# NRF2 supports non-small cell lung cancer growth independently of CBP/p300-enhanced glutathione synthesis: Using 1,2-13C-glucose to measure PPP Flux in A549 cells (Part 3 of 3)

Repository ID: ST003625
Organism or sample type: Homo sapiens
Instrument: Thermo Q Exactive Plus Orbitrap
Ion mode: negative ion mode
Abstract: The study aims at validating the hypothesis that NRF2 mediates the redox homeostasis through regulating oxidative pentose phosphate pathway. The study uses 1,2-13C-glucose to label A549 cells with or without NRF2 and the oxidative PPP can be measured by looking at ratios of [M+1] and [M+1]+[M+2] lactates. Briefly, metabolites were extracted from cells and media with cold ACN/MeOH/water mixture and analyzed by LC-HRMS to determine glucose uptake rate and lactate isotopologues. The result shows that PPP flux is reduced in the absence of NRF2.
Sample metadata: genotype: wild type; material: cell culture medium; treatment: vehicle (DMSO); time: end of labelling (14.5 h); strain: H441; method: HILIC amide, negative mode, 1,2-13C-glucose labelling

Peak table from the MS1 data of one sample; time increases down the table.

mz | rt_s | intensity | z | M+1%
121.051 | 52 | 7.7e4 | - | -
187.006 | 52 | 2.3e5 | 1 | 12
305.216 | 52 | 8.2e4 | - | -
135.970 | 52 | 1.1e6 | - | -
133.051 | 52 | 1.1e5 | - | -
327.180 | 52 | 9.7e4 | - | -
172.991 | 52 | 9.7e4 | - | -
100.932 | 53 | 1.9e5 | - | -
158.975 | 53 | 1.5e5 | - | -
321.174 | 53 | 1.5e5 | - | -
61.019 | 53 | 8.7e4 | - | -
249.097 | 53 | 2.0e5 | - | -
253.092 | 53 | 9.5e4 | - | -
281.983 | 53 | 8.5e4 | - | -
601.533 | 54 | 7.7e4 | 1 | 38
564.345 | 54 | 5.1e5 | 1 | 36
91.021 | 54 | 6.7e5 | - | -
471.943 | 54 | 2.9e5 | - | -
533.421 | 54 | 8.0e4 | - | -
377.282 | 54 | 7.6e4 | - | -
529.463 | 54 | 4.8e5 | 1 | 37
248.847 | 54 | 3.1e5 | - | -
681.297 | 54 | 2.4e5 | 1 | 37
280.945 | 54 | 1.9e5 | - | -
250.144 | 54 | 1.5e5 | 1 | 28
519.406 | 54 | 1.3e5 | 1 | 32
155.873 | 54 | 9.1e4 | - | -
192.883 | 55 | 2.0e5 | - | -
234.064 | 55 | 1.5e5 | - | -
479.374 | 55 | 1.4e5 | 1 | 30
154.993 | 55 | 1.4e5 | - | -
213.963 | 55 | 1.4e5 | - | -
169.833 | 55 | 1.2e5 | - | -
678.297 | 55 | 1.2e5 | 1 | 49
190.883 | 55 | 2.4e5 | - | -
349.251 | 55 | 1.5e5 | 1 | 29
91.021 | 55 | 1.1e6 | - | -
257.939 | 55 | 3.4e5 | - | -
167.037 | 55 | 3.2e5 | - | -
146.907 | 55 | 2.5e5 | - | -
